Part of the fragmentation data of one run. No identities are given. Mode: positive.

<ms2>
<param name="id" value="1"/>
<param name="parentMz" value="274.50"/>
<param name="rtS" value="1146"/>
<MZ>149.0233 150.0254 256.2998 205.0857 201.0474 270.2783</MZ>
<intensity>1.00 0.10 0.10 0.09 0.04 0.04</intensity>
</ms2>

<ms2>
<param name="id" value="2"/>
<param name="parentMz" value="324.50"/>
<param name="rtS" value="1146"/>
<MZ>279.2293 240.2646 304.2984 91.0541 147.0800 319.2259 112.8929 163.0746 297.2390 305.2455</MZ>
<intensity>1.00 0.97 0.91 0.60 0.57 0.51 0.31 0.30 0.28 0.22</intensity>
</ms2>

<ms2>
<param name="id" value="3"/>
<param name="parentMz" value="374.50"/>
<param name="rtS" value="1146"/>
<MZ>149.0230 355.2846 163.0737 221.1547 331.2602 371.3170 161.1322 199.0740 355.0686 299.1655</MZ>
<intensity>1.00 0.79 0.66 0.59 0.34 0.31 0.29 0.27 0.26 0.23</intensity>
</ms2>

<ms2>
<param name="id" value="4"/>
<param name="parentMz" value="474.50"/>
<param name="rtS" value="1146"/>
<MZ>445.3307 445.1181 463.3437 341.3031 341.0186 459.3026 447.3406 429.0906 465.3419 461.3233</MZ>
<intensity>1.00 0.85 0.84 0.82 0.81 0.64 0.62 0.52 0.51 0.51</intensity>
</ms2>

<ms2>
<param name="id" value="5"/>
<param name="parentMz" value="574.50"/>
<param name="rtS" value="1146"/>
<MZ>562.3239 563.3301 503.2509 564.3262 571.3219 565.3237 504.2490 162.9538 550.6266 559.4572</MZ>
<intensity>1.00 0.41 0.28 0.20 0.09 0.09 0.08 0.07 0.07 0.06</intensity>
</ms2>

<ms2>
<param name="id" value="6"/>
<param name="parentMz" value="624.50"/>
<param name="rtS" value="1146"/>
<MZ>610.1806 355.0677 619.3709 611.1779 562.3170 612.1817 615.4362 619.4875 617.4466 620.3941</MZ>
<intensity>1.00 0.72 0.70 0.63 0.45 0.44 0.40 0.40 0.33 0.26</intensity>
</ms2>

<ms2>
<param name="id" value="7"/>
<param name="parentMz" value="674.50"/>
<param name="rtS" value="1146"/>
<MZ>654.4180 461.3593 443.3491 165.0906 655.4155 658.4562 659.3756 184.0739 462.3640 657.3995</MZ>
<intensity>1.00 0.91 0.69 0.65 0.39 0.33 0.31 0.31 0.30 0.26</intensity>
</ms2>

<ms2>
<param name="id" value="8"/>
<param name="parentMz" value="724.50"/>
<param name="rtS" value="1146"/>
<MZ>703.5781 184.0731 704.5791 702.5060 709.4421 705.5898 562.3240 715.3347 713.3170 227.1980</MZ>
<intensity>1.00 0.74 0.52 0.46 0.18 0.18 0.16 0.11 0.11 0.11</intensity>
</ms2>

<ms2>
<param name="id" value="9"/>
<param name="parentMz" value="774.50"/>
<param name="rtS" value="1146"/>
<MZ>184.0724 767.4526 562.3270 752.5180 758.2180 756.5468 768.4948 759.2253 753.4767 757.5530</MZ>
<intensity>1.00 1.00 0.80 0.76 0.76 0.74 0.63 0.57 0.53 0.46</intensity>
</ms2>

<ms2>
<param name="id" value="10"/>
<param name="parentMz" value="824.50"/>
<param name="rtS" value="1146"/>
<MZ>562.3261 806.5668 810.5511 818.4984 802.5286 819.5071 807.5624 811.4891 812.4797 817.6126</MZ>
<intensity>1.00 0.65 0.63 0.57 0.56 0.43 0.43 0.37 0.35 0.32</intensity>
</ms2>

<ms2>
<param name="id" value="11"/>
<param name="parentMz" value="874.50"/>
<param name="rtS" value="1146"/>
<MZ>854.5859 562.3228 577.5178 869.5516 870.5726 856.5706 872.5044 855.5146 863.5135 546.3616</MZ>
<intensity>1.00 0.81 0.62 0.58 0.58 0.48 0.46 0.46 0.40 0.38</intensity>
</ms2>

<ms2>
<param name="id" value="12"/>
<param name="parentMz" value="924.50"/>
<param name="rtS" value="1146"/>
<MZ>562.3262 908.5989 563.3196 913.5775 910.4982 922.5900 902.5211 754.3176 919.5550 694.3824</MZ>
<intensity>1.00 0.45 0.33 0.32 0.29 0.29 0.27 0.27 0.26 0.24</intensity>
</ms2>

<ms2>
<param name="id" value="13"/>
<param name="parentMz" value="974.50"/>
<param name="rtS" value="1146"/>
<MZ>562.3249 965.5516 546.3500 963.5792 563.3364 964.5503 959.0375 963.5259 972.6838 547.3615</MZ>
<intensity>1.00 0.39 0.37 0.36 0.28 0.28 0.26 0.25 0.25 0.24</intensity>
</ms2>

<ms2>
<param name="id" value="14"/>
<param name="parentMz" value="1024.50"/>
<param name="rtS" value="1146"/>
<MZ>562.3292 1007.5987 1008.5982 546.3590 563.3319 1015.4230 1009.5593 1004.3253 1004.6157 1005.5062</MZ>
<intensity>1.00 0.79 0.57 0.44 0.30 0.25 0.18 0.14 0.14 0.14</intensity>
</ms2>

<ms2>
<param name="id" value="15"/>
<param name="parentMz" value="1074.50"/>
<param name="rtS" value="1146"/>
<MZ>1051.6183 1052.6138 562.3245 1053.6096 563.3247 546.3464 1071.4982 1059.5231 1071.5297 1072.4958</MZ>
<intensity>1.00 0.52 0.47 0.19 0.17 0.16 0.15 0.14 0.13 0.12</intensity>
</ms2>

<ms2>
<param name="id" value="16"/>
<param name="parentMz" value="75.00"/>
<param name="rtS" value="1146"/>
<MZ>59.0490 69.0445 53.0017 61.0311 60.0494 72.0802 70.0649 53.0354 60.0805</MZ>
<intensity>1.00 0.15 0.12 0.12 0.11 0.05 0.05 0.04 0.04</intensity>
</ms2>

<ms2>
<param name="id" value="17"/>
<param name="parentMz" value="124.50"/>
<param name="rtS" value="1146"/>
<MZ>118.0840 59.0480 58.0637 65.0369 72.0800 59.0717 121.0260 119.0857 73.0631 122.0887</MZ>
<intensity>1.00 0.50 0.46 0.22 0.17 0.16 0.15 0.12 0.11 0.11</intensity>
</ms2>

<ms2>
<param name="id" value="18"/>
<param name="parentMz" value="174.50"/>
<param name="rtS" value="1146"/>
<MZ>158.1546 149.0227 135.0430 133.0656 107.0478 162.1094 130.0638 135.0953 102.0895 170.1007</MZ>
<intensity>1.00 0.60 0.35 0.24 0.23 0.23 0.22 0.20 0.18 0.18</intensity>
</ms2>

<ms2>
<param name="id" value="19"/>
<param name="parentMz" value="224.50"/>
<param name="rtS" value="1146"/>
<MZ>205.1554 149.0221 220.1803 217.1084 159.0646 219.1706 206.1597 207.1628 222.1086 165.0545</MZ>
<intensity>1.00 0.56 0.39 0.25 0.23 0.22 0.21 0.19 0.19 0.17</intensity>
</ms2>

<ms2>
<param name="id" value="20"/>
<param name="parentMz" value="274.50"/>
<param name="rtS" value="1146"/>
<MZ>149.0225 150.0258 256.2993 205.0836</MZ>
<intensity>1.00 0.10 0.10 0.06</intensity>
</ms2>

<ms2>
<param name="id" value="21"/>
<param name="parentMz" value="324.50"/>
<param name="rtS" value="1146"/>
<MZ>304.2956 319.2250 279.2319 240.2691 147.0782 91.0534 317.1129 297.2388 163.0737 112.8956</MZ>
<intensity>1.00 0.87 0.71 0.70 0.63 0.60 0.52 0.41 0.34 0.33</intensity>
</ms2>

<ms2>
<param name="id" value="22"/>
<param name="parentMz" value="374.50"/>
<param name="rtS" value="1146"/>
<MZ>355.2803 149.0209 163.0722 221.1512 299.1636 356.2841 161.1299 331.2555 341.2467 323.2551</MZ>
<intensity>1.00 0.85 0.79 0.75 0.41 0.37 0.37 0.34 0.34 0.32</intensity>
</ms2>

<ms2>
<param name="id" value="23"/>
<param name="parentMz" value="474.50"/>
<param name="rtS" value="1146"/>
<MZ>461.3160 341.0192 463.3366 445.1111 341.3047 459.3067 447.3401 471.2988 429.0902 445.3320</MZ>
<intensity>1.00 0.97 0.91 0.86 0.75 0.74 0.63 0.61 0.54 0.54</intensity>
</ms2>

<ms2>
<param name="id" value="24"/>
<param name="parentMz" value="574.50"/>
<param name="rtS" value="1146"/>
<MZ>562.3233 563.3286 503.2507 564.3254 565.3251 504.2459 162.9532 571.3274 550.6205 561.3079</MZ>
<intensity>1.00 0.42 0.31 0.23 0.11 0.09 0.09 0.07 0.07 0.06</intensity>
</ms2>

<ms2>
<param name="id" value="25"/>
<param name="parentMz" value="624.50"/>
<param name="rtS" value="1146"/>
<MZ>610.1813 562.3202 355.0666 619.3756 611.1860 615.4265 612.1852 619.4818 617.4420 609.3723</MZ>
<intensity>1.00 0.62 0.62 0.62 0.57 0.53 0.52 0.42 0.38 0.30</intensity>
</ms2>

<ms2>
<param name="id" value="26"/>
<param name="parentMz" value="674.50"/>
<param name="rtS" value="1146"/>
<MZ>654.4201 461.3624 443.3506 165.0917 462.3606 659.3698 658.4692 655.4272 184.0736 444.3555</MZ>
<intensity>1.00 0.83 0.71 0.67 0.37 0.34 0.33 0.33 0.30 0.21</intensity>
</ms2>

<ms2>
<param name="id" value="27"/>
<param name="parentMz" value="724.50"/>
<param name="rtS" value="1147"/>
<MZ>703.5720 184.0731 704.5779 702.4845 562.3284 713.2960 709.4482 705.5751 227.2006 701.3803</MZ>
<intensity>1.00 0.66 0.57 0.34 0.13 0.13 0.12 0.12 0.12 0.11</intensity>
</ms2>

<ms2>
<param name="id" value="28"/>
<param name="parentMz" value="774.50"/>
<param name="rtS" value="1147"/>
<MZ>184.0712 756.5557 759.2243 562.3230 768.4530 760.2199 767.4562 762.5767 762.2686 758.2252</MZ>
<intensity>1.00 0.64 0.58 0.55 0.54 0.48 0.47 0.46 0.43 0.42</intensity>
</ms2>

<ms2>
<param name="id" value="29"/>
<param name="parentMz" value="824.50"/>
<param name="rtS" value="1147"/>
<MZ>562.3264 820.5936 810.5458 802.5480 818.5114 816.5472 806.5709 804.5747 812.4977 759.4315</MZ>
<intensity>1.00 0.96 0.95 0.85 0.84 0.75 0.62 0.49 0.43 0.43</intensity>
</ms2>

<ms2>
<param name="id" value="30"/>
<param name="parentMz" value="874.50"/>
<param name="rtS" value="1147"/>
<MZ>562.3262 854.5582 850.5803 869.5537 546.3508 861.4918 860.5189 859.7393 856.5048 856.5845</MZ>
<intensity>1.00 0.81 0.77 0.72 0.61 0.45 0.45 0.44 0.41 0.41</intensity>
</ms2>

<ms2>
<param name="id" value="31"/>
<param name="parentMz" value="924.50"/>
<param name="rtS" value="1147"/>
<MZ>562.3265 919.5454 563.3362 546.3575 921.5464 888.1934 918.5851 922.0074 909.5637 914.5878</MZ>
<intensity>1.00 0.48 0.36 0.35 0.33 0.29 0.27 0.26 0.24 0.22</intensity>
</ms2>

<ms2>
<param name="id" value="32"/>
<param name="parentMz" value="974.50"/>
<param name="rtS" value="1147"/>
<MZ>562.3232 963.5671 546.3521 964.5610 563.3343 951.3210 970.6365 953.5903 953.6775 969.6266</MZ>
<intensity>1.00 0.64 0.43 0.42 0.38 0.22 0.22 0.22 0.19 0.19</intensity>
</ms2>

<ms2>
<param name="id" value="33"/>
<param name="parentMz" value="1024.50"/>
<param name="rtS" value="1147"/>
<MZ>1007.5900 1008.5970 562.3232 1009.5881 564.3290 563.3196 1021.4234 1004.4793 1011.5953 1010.5956</MZ>
<intensity>1.00 0.81 0.53 0.40 0.15 0.14 0.13 0.12 0.11 0.11</intensity>
</ms2>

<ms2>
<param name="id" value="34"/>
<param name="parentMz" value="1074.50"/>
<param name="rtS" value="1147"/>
<MZ>1051.6168 1053.6052 1052.6061 562.3217 563.3232 1071.5121 1067.6401 1062.6124 1072.4885 1063.5968</MZ>
<intensity>1.00 0.64 0.63 0.56 0.23 0.22 0.21 0.19 0.19 0.18</intensity>
</ms2>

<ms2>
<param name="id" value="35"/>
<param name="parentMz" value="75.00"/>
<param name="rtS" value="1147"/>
<MZ>59.0483 69.0437 61.0272 70.0653 53.0007 58.0658 72.0801 53.0380</MZ>
<intensity>1.00 0.21 0.13 0.12 0.09 0.08 0.07 0.05</intensity>
</ms2>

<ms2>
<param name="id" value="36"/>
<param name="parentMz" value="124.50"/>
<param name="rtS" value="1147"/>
<MZ>118.0861 58.0646 59.0489 65.0368 59.0718 73.0654 121.0288 77.0375 79.0544 94.0511</MZ>
<intensity>1.00 0.82 0.45 0.28 0.21 0.18 0.16 0.15 0.15 0.14</intensity>
</ms2>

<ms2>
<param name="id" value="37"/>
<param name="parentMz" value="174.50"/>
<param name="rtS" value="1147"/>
<MZ>158.1522 149.0225 162.1076 170.0943 135.0446 135.1101 157.0861 158.0979 105.0695 81.0677</MZ>
<intensity>1.00 0.45 0.26 0.22 0.21 0.18 0.17 0.17 0.16 0.16</intensity>
</ms2>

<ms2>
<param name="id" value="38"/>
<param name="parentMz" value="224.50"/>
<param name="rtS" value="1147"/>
<MZ>205.1601 149.0245 220.1846 177.0579 219.1705 206.1654 173.0864 159.0647 217.1066 165.0561</MZ>
<intensity>1.00 0.96 0.28 0.25 0.24 0.23 0.21 0.20 0.20 0.20</intensity>
</ms2>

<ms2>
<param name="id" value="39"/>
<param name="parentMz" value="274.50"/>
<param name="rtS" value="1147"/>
<MZ>149.0213 150.0249 256.2997 205.0855 57.0688</MZ>
<intensity>1.00 0.10 0.09 0.07 0.05</intensity>
</ms2>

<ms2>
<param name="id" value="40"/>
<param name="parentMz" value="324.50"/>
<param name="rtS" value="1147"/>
<MZ>279.2342 304.3027 240.2715 147.0800 91.0539 319.2243 301.1418 313.2476 305.2596 297.2441</MZ>
<intensity>1.00 0.83 0.82 0.70 0.59 0.45 0.42 0.42 0.35 0.28</intensity>
</ms2>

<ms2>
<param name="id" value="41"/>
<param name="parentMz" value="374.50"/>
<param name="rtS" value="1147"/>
<MZ>221.1543 355.2824 149.0230 163.0753 161.1344 299.1618 347.2553 341.2469 365.1423 331.2675</MZ>
<intensity>1.00 0.82 0.79 0.62 0.45 0.32 0.30 0.29 0.28 0.27</intensity>
</ms2>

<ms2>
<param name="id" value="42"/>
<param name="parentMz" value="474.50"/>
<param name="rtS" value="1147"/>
<MZ>463.3385 341.0178 445.1200 341.2993 459.3104 465.3371 461.3228 445.3299 457.2440 184.0725</MZ>
<intensity>1.00 0.78 0.75 0.65 0.50 0.46 0.45 0.45 0.41 0.39</intensity>
</ms2>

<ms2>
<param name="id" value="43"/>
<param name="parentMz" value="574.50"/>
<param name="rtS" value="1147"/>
<MZ>562.3286 563.3332 503.2542 564.3340 565.3251 504.2593 162.9545 571.3276 550.6290 561.3142</MZ>
<intensity>1.00 0.40 0.25 0.18 0.11 0.07 0.07 0.07 0.06 0.04</intensity>
</ms2>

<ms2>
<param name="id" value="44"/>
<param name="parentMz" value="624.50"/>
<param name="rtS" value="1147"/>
<MZ>610.1849 611.1812 355.0722 612.1800 562.3318 615.4387 619.3826 616.1760 619.4927 620.4076</MZ>
<intensity>1.00 0.76 0.71 0.54 0.46 0.38 0.38 0.33 0.28 0.27</intensity>
</ms2>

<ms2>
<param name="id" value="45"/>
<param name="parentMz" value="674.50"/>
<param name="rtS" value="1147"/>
<MZ>654.4222 461.3616 165.0910 443.3531 655.4203 659.3779 658.4679 184.0724 562.3276 462.3666</MZ>
<intensity>1.00 0.89 0.74 0.74 0.55 0.33 0.30 0.27 0.24 0.22</intensity>
</ms2>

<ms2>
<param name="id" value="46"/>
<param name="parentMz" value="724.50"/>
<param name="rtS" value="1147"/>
<MZ>703.5703 184.0723 704.5716 702.5019 709.4461 562.3215 718.5352 701.5477 713.3080 710.4464</MZ>
<intensity>1.00 0.78 0.41 0.28 0.16 0.15 0.14 0.13 0.13 0.10</intensity>
</ms2>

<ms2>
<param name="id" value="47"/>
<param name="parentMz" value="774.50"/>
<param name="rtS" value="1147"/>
<MZ>184.0719 562.3208 756.5548 767.4609 753.4818 767.5430 766.5195 762.5451 754.4550 760.5583</MZ>
<intensity>1.00 0.96 0.85 0.66 0.45 0.44 0.44 0.40 0.36 0.35</intensity>
</ms2>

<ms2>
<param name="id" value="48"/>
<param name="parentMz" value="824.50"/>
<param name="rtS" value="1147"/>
<MZ>818.5226 806.5901 811.4901 562.3210 805.5428 820.5891 802.4993 546.3583 820.5181 816.5535</MZ>
<intensity>1.00 0.86 0.84 0.81 0.61 0.54 0.52 0.51 0.45 0.45</intensity>
</ms2>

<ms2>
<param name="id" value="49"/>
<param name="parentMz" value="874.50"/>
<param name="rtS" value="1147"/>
<MZ>562.3334 854.5834 869.5650 855.5608 861.5012 563.3212 864.6230 852.5014 871.5437 868.3633</MZ>
<intensity>1.00 0.87 0.67 0.53 0.49 0.45 0.40 0.40 0.36 0.35</intensity>
</ms2>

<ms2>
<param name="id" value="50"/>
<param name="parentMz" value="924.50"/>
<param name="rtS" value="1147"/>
<MZ>562.3282 563.3328 919.5407 546.3514 920.5858 754.3287 922.8032 921.5388 922.6425 627.5343</MZ>
<intensity>1.00 0.48 0.41 0.31 0.20 0.20 0.20 0.16 0.15 0.15</intensity>
</ms2>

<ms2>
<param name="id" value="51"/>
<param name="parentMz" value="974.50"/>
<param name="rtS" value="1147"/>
<MZ>562.3231 963.5796 964.5760 546.3517 969.6053 965.5724 972.5979 563.3297 954.4431 972.1478</MZ>
<intensity>1.00 0.62 0.61 0.41 0.38 0.30 0.27 0.25 0.23 0.22</intensity>
</ms2>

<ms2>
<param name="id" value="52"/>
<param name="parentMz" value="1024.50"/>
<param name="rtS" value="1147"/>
<MZ>1007.5865 562.3251 1008.5969 1009.5962 546.3524 563.3273 1011.6036 1017.6766 547.3619 1001.5144</MZ>
<intensity>1.00 0.57 0.45 0.28 0.17 0.16 0.15 0.12 0.11 0.11</intensity>
</ms2>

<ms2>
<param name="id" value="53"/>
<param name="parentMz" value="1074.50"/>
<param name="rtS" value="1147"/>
<MZ>1051.6079 1052.6173 562.3260 1053.6284 1072.4968 1063.4562 1067.9188 1054.8983 563.3340 1062.6575</MZ>
<intensity>1.00 0.76 0.58 0.24 0.21 0.18 0.16 0.15 0.12 0.11</intensity>
</ms2>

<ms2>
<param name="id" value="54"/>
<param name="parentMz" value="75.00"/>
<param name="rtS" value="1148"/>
<MZ>59.0498 69.0436 60.0508 61.0306 72.0789 53.0023 55.0530 70.0657 58.0641 53.0362</MZ>
<intensity>1.00 0.23 0.16 0.12 0.10 0.09 0.06 0.06 0.04 0.04</intensity>
</ms2>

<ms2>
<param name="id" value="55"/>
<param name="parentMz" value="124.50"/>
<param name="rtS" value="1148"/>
<MZ>118.0868 58.0660 59.0488 65.0389 59.0727 121.0272 73.0655 72.0799 114.0950 120.0829</MZ>
<intensity>1.00 0.62 0.54 0.25 0.21 0.19 0.18 0.18 0.18 0.15</intensity>
</ms2>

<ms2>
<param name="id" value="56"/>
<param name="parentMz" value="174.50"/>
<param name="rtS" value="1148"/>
<MZ>158.1548 149.0229 135.0433 162.1100 158.0997 107.0486 73.0657 170.0941 102.0924 93.0662</MZ>
<intensity>1.00 0.52 0.33 0.30 0.25 0.25 0.25 0.24 0.22 0.20</intensity>
</ms2>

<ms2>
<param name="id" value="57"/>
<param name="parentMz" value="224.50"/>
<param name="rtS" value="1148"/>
<MZ>205.1595 149.0233 220.1822 159.0653 222.1168 217.1065 158.0277 73.0636 207.1689 165.0565</MZ>
<intensity>1.00 0.89 0.43 0.35 0.26 0.25 0.21 0.21 0.20 0.19</intensity>
</ms2>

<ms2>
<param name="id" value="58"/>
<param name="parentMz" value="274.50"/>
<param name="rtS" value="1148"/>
<MZ>149.0218 150.0249 205.0853 256.2975</MZ>
<intensity>1.00 0.12 0.09 0.09</intensity>
</ms2>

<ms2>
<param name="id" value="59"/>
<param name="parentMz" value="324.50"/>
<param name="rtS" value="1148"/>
<MZ>279.2315 147.0802 319.2272 304.3014 240.2672 317.1182 91.0544 313.2368 112.8962 301.1414</MZ>
<intensity>1.00 0.90 0.87 0.86 0.85 0.59 0.49 0.35 0.35 0.34</intensity>
</ms2>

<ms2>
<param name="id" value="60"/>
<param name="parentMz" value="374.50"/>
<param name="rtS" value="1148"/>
<MZ>355.2837 149.0221 221.1517 331.2612 163.0743 259.1542 129.0177 349.2704 185.0793 355.0726</MZ>
<intensity>1.00 0.98 0.75 0.63 0.58 0.56 0.48 0.48 0.47 0.43</intensity>
</ms2>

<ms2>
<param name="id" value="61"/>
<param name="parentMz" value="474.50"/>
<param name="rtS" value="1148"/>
<MZ>463.3398 445.1145 445.3269 459.3138 341.0157 447.3415 341.3018 465.3501 461.3278 401.3016</MZ>
<intensity>1.00 0.88 0.80 0.77 0.74 0.72 0.71 0.71 0.66 0.57</intensity>
</ms2>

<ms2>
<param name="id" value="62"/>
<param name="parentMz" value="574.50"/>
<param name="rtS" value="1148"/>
<MZ>562.3284 563.3328 503.2586 564.3308 565.3335 550.6265 504.2621 162.9544 561.3167 559.4728</MZ>
<intensity>1.00 0.32 0.23 0.20 0.09 0.08 0.07 0.06 0.06 0.05</intensity>
</ms2>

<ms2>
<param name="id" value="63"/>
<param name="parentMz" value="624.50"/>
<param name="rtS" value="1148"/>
<MZ>610.1846 355.0674 611.1825 617.4415 615.4326 562.3201 619.4772 612.1810 619.3890 613.1904</MZ>
<intensity>1.00 0.74 0.64 0.64 0.59 0.54 0.47 0.46 0.41 0.35</intensity>
</ms2>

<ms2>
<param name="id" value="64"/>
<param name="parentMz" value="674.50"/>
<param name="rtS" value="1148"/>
<MZ>654.4203 461.3622 443.3479 165.0900 655.4195 659.3637 658.4727 462.3614 184.0724 666.4253</MZ>
<intensity>1.00 0.85 0.80 0.76 0.70 0.45 0.36 0.34 0.33 0.31</intensity>
</ms2>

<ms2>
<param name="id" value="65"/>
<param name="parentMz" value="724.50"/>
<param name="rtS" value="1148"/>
<MZ>703.5724 184.0727 704.5793 713.3115 702.5037 705.5729 709.4411 562.3322 718.5300 722.4951</MZ>
<intensity>1.00 0.71 0.46 0.24 0.20 0.20 0.15 0.13 0.13 0.11</intensity>
</ms2>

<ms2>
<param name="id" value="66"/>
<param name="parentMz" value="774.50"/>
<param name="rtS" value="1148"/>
<MZ>184.0735 562.3310 758.2340 756.5538 767.4794 752.5334 751.2643 768.5005 758.5385 753.4651</MZ>
<intensity>1.00 0.85 0.69 0.68 0.60 0.57 0.56 0.56 0.53 0.49</intensity>
</ms2>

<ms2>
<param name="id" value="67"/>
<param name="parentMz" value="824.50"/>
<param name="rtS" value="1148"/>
<MZ>810.5418 818.5150 562.3325 819.5276 806.5720 808.5771 820.5992 816.5698 802.5469 817.5831</MZ>
<intensity>1.00 0.83 0.80 0.65 0.65 0.46 0.45 0.44 0.42 0.41</intensity>
</ms2>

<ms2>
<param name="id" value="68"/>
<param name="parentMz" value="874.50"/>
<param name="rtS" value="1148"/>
<MZ>869.5635 562.3294 854.5903 870.5605 855.5985 853.4170 871.5510 864.5200 546.3544 736.3617</MZ>
<intensity>1.00 0.95 0.72 0.56 0.46 0.37 0.34 0.31 0.30 0.28</intensity>
</ms2>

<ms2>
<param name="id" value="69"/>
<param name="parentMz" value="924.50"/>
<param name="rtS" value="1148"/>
<MZ>562.3278 546.3539 919.5302 563.3434 920.5428 922.0164 913.4406 922.5876 908.6026 907.5291</MZ>
<intensity>1.00 0.48 0.42 0.33 0.29 0.28 0.27 0.24 0.23 0.23</intensity>
</ms2>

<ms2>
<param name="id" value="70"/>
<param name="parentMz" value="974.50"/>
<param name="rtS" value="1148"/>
<MZ>963.5505 562.3184 964.5598 546.3593 563.3311 967.4249 960.0713 962.1565 965.5626 972.6213</MZ>
<intensity>1.00 0.97 0.49 0.46 0.28 0.21 0.19 0.18 0.18 0.18</intensity>
</ms2>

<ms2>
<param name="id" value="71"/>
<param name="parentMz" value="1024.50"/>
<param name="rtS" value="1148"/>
<MZ>1007.5826 1008.5833 562.3309 1009.6000 1004.7024 1018.5166 1019.0732 1001.5974 1019.4474 1000.7317</MZ>
<intensity>1.00 0.59 0.43 0.24 0.12 0.10 0.10 0.09 0.08 0.08</intensity>
</ms2>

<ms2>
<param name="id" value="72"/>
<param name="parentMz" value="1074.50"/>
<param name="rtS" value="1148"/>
<MZ>1051.6211 562.3279 1052.6254 1050.6187 1053.6251 1071.5148 1065.9537 563.3351 1059.6193 546.3723</MZ>
<intensity>1.00 0.50 0.46 0.25 0.25 0.23 0.14 0.13 0.12 0.12</intensity>
</ms2>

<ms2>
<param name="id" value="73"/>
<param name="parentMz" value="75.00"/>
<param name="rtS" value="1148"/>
<MZ>59.0494 61.0291 69.0459 53.0033 53.0393 51.0244 55.0537 60.0449 58.8662 72.0781</MZ>
<intensity>1.00 0.20 0.20 0.16 0.09 0.07 0.06 0.06 0.05 0.05</intensity>
</ms2>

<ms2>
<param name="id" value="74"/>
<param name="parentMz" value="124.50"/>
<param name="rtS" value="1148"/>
<MZ>118.0870 58.0655 59.0496 65.0389 121.0295 59.0717 73.0641 122.0978 91.0549 77.0395</MZ>
<intensity>1.00 0.73 0.51 0.40 0.30 0.21 0.20 0.17 0.14 0.13</intensity>
</ms2>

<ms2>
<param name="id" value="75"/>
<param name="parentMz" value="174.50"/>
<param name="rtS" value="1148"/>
<MZ>158.1543 149.0233 135.0440 107.0486 163.1239 158.0957 117.0631 170.0995 165.0707 107.0820</MZ>
<intensity>1.00 0.63 0.27 0.24 0.23 0.21 0.21 0.19 0.18 0.17</intensity>
</ms2>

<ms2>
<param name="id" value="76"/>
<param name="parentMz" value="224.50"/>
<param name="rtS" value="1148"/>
<MZ>149.0224 205.1586 220.1814 159.0659 217.1058 91.0538 222.1140 77.0375 207.1656 219.1759</MZ>
<intensity>1.00 0.37 0.24 0.19 0.18 0.17 0.15 0.14 0.14 0.13</intensity>
</ms2>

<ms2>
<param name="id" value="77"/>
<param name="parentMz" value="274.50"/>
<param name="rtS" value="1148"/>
<MZ>149.0231 150.0272 205.0844 256.3003 121.0274</MZ>
<intensity>1.00 0.30 0.05 0.04 0.04</intensity>
</ms2>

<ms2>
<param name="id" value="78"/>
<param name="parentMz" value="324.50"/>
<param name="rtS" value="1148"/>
<MZ>304.2995 279.2316 317.1181 301.1434 147.0813 240.2704 319.2242 91.0540 163.0737 313.2534</MZ>
<intensity>1.00 0.83 0.76 0.69 0.60 0.52 0.50 0.48 0.39 0.28</intensity>
</ms2>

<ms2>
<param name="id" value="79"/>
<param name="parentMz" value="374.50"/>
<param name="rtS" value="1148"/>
<MZ>149.0241 356.3895 185.0817 355.2868 221.1532 259.1525 129.0200 163.0765 331.2639 361.2243</MZ>
<intensity>1.00 0.81 0.79 0.73 0.68 0.67 0.63 0.59 0.48 0.42</intensity>
</ms2>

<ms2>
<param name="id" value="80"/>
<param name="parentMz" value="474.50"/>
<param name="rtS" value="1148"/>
<MZ>463.3362 341.0168 387.3234 445.1225 447.3530 445.3321 459.3113 341.3041 429.0851 461.3168</MZ>
<intensity>1.00 0.84 0.80 0.72 0.67 0.65 0.62 0.62 0.60 0.59</intensity>
</ms2>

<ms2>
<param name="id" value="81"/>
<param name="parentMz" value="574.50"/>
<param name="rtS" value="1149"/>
<MZ>562.3296 563.3330 503.2545 564.3325 565.3345 504.2589 550.6281 162.9553 571.3259 561.3285</MZ>
<intensity>1.00 0.40 0.31 0.20 0.11 0.09 0.08 0.08 0.07 0.05</intensity>
</ms2>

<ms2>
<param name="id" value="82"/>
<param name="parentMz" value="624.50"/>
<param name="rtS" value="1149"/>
<MZ>610.1823 355.0684 615.4377 611.1852 617.4441 612.1786 613.1918 619.3795 562.3311 621.4072</MZ>
<intensity>1.00 0.67 0.56 0.48 0.44 0.44 0.40 0.39 0.38 0.35</intensity>
</ms2>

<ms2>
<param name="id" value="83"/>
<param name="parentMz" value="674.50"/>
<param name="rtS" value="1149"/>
<MZ>654.4238 461.3625 165.0909 443.3528 655.4207 658.4728 462.3620 184.0745 444.3544 659.3792</MZ>
<intensity>1.00 0.82 0.81 0.73 0.55 0.39 0.38 0.31 0.25 0.23</intensity>
</ms2>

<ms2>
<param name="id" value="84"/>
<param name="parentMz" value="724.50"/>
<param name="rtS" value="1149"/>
<MZ>703.5760 184.0731 704.5727 705.5905 709.4474 701.5593 718.5471 227.2030 702.5020 713.3019</MZ>
<intensity>1.00 0.93 0.51 0.25 0.23 0.15 0.15 0.14 0.14 0.12</intensity>
</ms2>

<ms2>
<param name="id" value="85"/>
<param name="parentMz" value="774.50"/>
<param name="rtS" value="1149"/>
<MZ>184.0738 756.5621 767.5222 766.5308 562.3265 753.4971 759.2272 768.5615 758.2134 762.5573</MZ>
<intensity>1.00 0.96 0.65 0.59 0.51 0.50 0.46 0.45 0.45 0.38</intensity>
</ms2>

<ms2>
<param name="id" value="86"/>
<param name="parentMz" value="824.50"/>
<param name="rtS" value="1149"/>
<MZ>806.5714 562.3192 818.5013 820.6008 810.5532 546.3585 816.5713 819.5069 808.5856 804.7243</MZ>
<intensity>1.00 0.85 0.83 0.79 0.65 0.62 0.58 0.49 0.49 0.43</intensity>
</ms2>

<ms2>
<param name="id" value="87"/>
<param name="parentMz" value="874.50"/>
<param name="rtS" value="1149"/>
<MZ>869.5607 562.3252 855.5745 854.5685 546.3528 870.5554 868.5411 857.5511 861.4940 577.5148</MZ>
<intensity>1.00 0.92 0.73 0.66 0.42 0.39 0.34 0.30 0.29 0.25</intensity>
</ms2>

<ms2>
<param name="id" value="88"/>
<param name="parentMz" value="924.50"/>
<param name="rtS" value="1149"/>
<MZ>562.3287 919.5339 546.3549 920.5381 563.3265 921.5143 908.6197 503.2551 564.3232 922.0052</MZ>
<intensity>1.00 0.59 0.42 0.37 0.35 0.29 0.28 0.26 0.26 0.23</intensity>
</ms2>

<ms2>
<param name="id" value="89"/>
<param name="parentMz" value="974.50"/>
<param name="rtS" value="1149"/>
<MZ>963.5519 562.3231 964.5681 546.3602 957.4986 563.3281 965.5638 503.2626 900.1891 958.1588</MZ>
<intensity>1.00 0.69 0.66 0.31 0.27 0.25 0.21 0.19 0.18 0.16</intensity>
</ms2>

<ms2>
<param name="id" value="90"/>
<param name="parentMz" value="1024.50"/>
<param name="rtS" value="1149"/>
<MZ>1007.5989 1008.5926 562.3359 1009.5986 546.3542 563.3253 1002.6631 1012.6341 564.3310 1020.8619</MZ>
<intensity>1.00 0.62 0.56 0.31 0.15 0.12 0.11 0.10 0.09 0.08</intensity>
</ms2>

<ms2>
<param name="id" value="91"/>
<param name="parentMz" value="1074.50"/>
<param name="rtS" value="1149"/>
<MZ>1051.6157 562.3243 1052.6229 1053.6216 1071.5182 563.3297 1061.6145 1054.6615 1061.4907 1072.4908</MZ>
<intensity>1.00 0.54 0.45 0.41 0.28 0.27 0.20 0.14 0.14 0.13</intensity>
</ms2>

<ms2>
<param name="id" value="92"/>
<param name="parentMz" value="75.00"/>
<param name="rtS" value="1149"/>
<MZ>59.0491 69.0433 53.0021 60.0457 53.0371 70.0669 73.0617 72.0799 58.8700 60.0790</MZ>
<intensity>1.00 0.26 0.17 0.09 0.06 0.06 0.05 0.05 0.04 0.04</intensity>
</ms2>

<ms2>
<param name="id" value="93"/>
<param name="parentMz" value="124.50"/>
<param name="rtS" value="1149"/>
<MZ>118.0839 58.0639 65.0371 121.0264 59.0484 72.0800 59.0714 122.0939 73.0635 109.0136</MZ>
<intensity>1.00 0.62 0.39 0.38 0.29 0.14 0.13 0.13 0.11 0.09</intensity>
</ms2>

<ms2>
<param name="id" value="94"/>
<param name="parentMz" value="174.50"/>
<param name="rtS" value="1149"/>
<MZ>158.1531 149.0226 135.0423 137.0910 156.0771 133.0632 150.0269 121.0261 162.1114 107.0485</MZ>
<intensity>1.00 0.84 0.37 0.23 0.16 0.16 0.16 0.16 0.16 0.15</intensity>
</ms2>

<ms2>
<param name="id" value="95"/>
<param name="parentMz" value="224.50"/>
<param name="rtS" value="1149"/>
<MZ>149.0217 205.1565 159.0630 220.1769 217.1073 145.1020 177.0536 207.1646 206.1593 219.1830</MZ>
<intensity>1.00 0.52 0.25 0.22 0.19 0.18 0.18 0.16 0.15 0.15</intensity>
</ms2>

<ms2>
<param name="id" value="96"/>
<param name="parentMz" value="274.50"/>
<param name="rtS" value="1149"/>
<MZ>149.0238 150.0282 205.0862 57.0700 256.3011</MZ>
<intensity>1.00 0.15 0.06 0.05 0.04</intensity>
</ms2>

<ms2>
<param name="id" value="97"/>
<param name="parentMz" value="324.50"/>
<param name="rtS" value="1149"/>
<MZ>317.1183 304.3021 301.1426 279.2343 147.0813 91.0532 319.2286 240.2698 318.1226 313.2565</MZ>
<intensity>1.00 0.69 0.67 0.51 0.46 0.42 0.40 0.31 0.30 0.28</intensity>
</ms2>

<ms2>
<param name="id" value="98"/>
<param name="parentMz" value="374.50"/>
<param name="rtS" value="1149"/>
<MZ>185.0821 259.1548 129.0176 356.3902 149.0230 331.2631 361.2239 221.1517 163.0751 355.2886</MZ>
<intensity>1.00 0.72 0.64 0.58 0.53 0.47 0.46 0.42 0.35 0.34</intensity>
</ms2>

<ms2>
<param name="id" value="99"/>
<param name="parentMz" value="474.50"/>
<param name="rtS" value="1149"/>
<MZ>463.3405 341.0150 445.3310 445.1132 447.3424 429.0833 461.3161 459.3090 405.3318 429.3337</MZ>
<intensity>1.00 0.95 0.82 0.76 0.68 0.68 0.62 0.57 0.54 0.48</intensity>
</ms2>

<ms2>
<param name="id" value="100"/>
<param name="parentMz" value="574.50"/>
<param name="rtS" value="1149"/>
<MZ>562.3254 563.3298 503.2509 564.3276 565.3470 550.6216 559.4621 504.2563 403.1419 561.3143</MZ>
<intensity>1.00 0.41 0.25 0.19 0.11 0.07 0.07 0.07 0.06 0.06</intensity>
</ms2>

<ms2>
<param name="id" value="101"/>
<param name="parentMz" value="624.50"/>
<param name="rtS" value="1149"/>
<MZ>610.1829 611.1935 355.0708 612.1840 613.1975 615.4357 562.3252 619.4794 617.4445 614.4507</MZ>
<intensity>1.00 0.65 0.56 0.54 0.54 0.51 0.47 0.45 0.44 0.35</intensity>
</ms2>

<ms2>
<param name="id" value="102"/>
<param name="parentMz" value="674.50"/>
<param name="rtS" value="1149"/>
<MZ>461.3655 654.4255 165.0918 443.3543 655.4268 659.3774 658.4747 425.3401 462.3606 664.4520</MZ>
<intensity>1.00 0.95 0.77 0.67 0.38 0.34 0.30 0.28 0.27 0.26</intensity>
</ms2>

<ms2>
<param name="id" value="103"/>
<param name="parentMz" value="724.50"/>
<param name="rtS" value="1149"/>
<MZ>703.5781 184.0738 704.5793 709.4455 702.5004 562.3294 713.3134 714.3275 705.5821 682.4600</MZ>
<intensity>1.00 1.00 0.60 0.26 0.18 0.17 0.14 0.14 0.13 0.13</intensity>
</ms2>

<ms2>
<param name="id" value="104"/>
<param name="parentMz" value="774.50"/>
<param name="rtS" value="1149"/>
<MZ>184.0717 767.4561 753.4655 562.3242 752.5104 756.5562 767.5757 759.2189 768.5020 766.5419</MZ>
<intensity>1.00 0.93 0.89 0.83 0.69 0.64 0.55 0.47 0.42 0.42</intensity>
</ms2>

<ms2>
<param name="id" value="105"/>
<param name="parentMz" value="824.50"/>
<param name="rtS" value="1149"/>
<MZ>562.3214 810.5437 807.5785 818.5020 820.6080 806.5562 801.4619 563.3292 819.4620 811.4879</MZ>
<intensity>1.00 0.55 0.45 0.39 0.36 0.36 0.34 0.33 0.33 0.32</intensity>
</ms2>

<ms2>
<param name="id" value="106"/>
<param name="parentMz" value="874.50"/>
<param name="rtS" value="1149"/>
<MZ>562.3266 854.5874 869.5398 870.5758 855.5718 579.5284 857.4922 577.5114 861.4983 551.4998</MZ>
<intensity>1.00 0.99 0.83 0.74 0.65 0.64 0.58 0.49 0.39 0.39</intensity>
</ms2>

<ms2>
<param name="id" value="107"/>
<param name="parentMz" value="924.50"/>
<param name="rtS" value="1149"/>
<MZ>562.3265 920.5326 546.3534 563.3265 919.5286 627.5409 921.5667 913.6006 901.4989 911.4836</MZ>
<intensity>1.00 0.45 0.44 0.30 0.29 0.23 0.21 0.20 0.19 0.18</intensity>
</ms2>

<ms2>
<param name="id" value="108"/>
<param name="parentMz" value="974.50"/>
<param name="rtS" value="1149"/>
<MZ>963.5597 964.5662 562.3273 965.5649 959.5010 546.3605 563.3391 956.6157 966.5110 547.3591</MZ>
<intensity>1.00 0.59 0.58 0.33 0.21 0.19 0.15 0.09 0.09 0.09</intensity>
</ms2>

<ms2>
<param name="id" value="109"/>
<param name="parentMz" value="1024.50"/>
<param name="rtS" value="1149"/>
<MZ>1007.5865 1008.5925 562.3264 1009.5922 1010.6197 563.3366 546.3580 1005.5778 564.3300 1016.5828</MZ>
<intensity>1.00 0.59 0.41 0.25 0.16 0.13 0.11 0.11 0.09 0.09</intensity>
</ms2>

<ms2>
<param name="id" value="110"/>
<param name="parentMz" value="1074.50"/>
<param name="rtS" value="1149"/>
<MZ>1051.6025 562.3245 1052.6266 1053.6044 1054.6135 1072.5455 563.3317 1068.7103 564.3387 1071.6434</MZ>
<intensity>1.00 0.56 0.48 0.29 0.28 0.21 0.17 0.15 0.14 0.14</intensity>
</ms2>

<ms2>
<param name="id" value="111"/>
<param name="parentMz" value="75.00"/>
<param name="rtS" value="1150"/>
<MZ>59.0493 69.0454 53.0029 61.0299 60.0508 70.0657 53.0376 56.0495 65.0409</MZ>
<intensity>1.00 0.20 0.14 0.08 0.06 0.05 0.04 0.04 0.04</intensity>
</ms2>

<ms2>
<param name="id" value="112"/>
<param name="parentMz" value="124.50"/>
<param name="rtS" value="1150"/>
<MZ>118.0848 65.0379 58.0641 121.0284 59.0489 73.0642 72.0796 91.0530 77.0373 59.0722</MZ>
<intensity>1.00 0.61 0.57 0.56 0.33 0.21 0.20 0.15 0.15 0.14</intensity>
</ms2>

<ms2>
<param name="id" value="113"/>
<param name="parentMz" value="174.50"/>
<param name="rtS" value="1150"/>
<MZ>158.1552 149.0253 135.0459 170.1006 73.0652 102.0921 121.0282 93.0636 162.1160 152.1443</MZ>
<intensity>1.00 0.85 0.26 0.23 0.22 0.21 0.18 0.17 0.16 0.16</intensity>
</ms2>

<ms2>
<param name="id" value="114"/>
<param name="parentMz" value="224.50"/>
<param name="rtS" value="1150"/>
<MZ>149.0233 205.1575 220.1832 217.1080 207.1627 159.0678 133.0956 219.1723 147.1133 145.1001</MZ>
<intensity>1.00 0.63 0.26 0.21 0.15 0.15 0.14 0.14 0.12 0.12</intensity>
</ms2>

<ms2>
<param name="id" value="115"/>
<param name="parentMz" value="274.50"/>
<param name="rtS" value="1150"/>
<MZ>149.0214 150.0248 205.0842</MZ>
<intensity>1.00 0.13 0.05</intensity>
</ms2>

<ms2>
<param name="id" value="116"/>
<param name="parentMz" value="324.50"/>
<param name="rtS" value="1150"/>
<MZ>317.1159 301.1441 304.2987 279.2301 319.2247 147.0810 91.0541 318.1207 307.2545 240.2699</MZ>
<intensity>1.00 0.57 0.39 0.31 0.27 0.23 0.21 0.17 0.14 0.14</intensity>
</ms2>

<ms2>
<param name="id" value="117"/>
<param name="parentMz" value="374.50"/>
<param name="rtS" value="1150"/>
<MZ>185.0793 129.0168 259.1527 356.3844 361.2220 149.0227 331.2604 163.0741 355.2817 221.1505</MZ>
<intensity>1.00 0.75 0.53 0.49 0.44 0.32 0.29 0.26 0.20 0.18</intensity>
</ms2>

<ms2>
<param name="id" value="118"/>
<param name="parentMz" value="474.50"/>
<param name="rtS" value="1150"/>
<MZ>463.3430 341.0151 445.1196 405.3315 445.3300 465.3462 447.3461 184.0740 459.3148 429.0933</MZ>
<intensity>1.00 0.73 0.63 0.62 0.62 0.59 0.51 0.45 0.41 0.40</intensity>
</ms2>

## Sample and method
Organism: Homo sapiens
MS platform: TripleTOF 5600+
Material: serum
Clinical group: NASH with hepatocellular carcinoma
Method: SWATH positive mode
Project: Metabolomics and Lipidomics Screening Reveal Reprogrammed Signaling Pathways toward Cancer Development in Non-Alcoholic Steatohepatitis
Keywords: NASH, HCC, Cancer, Metabolomics
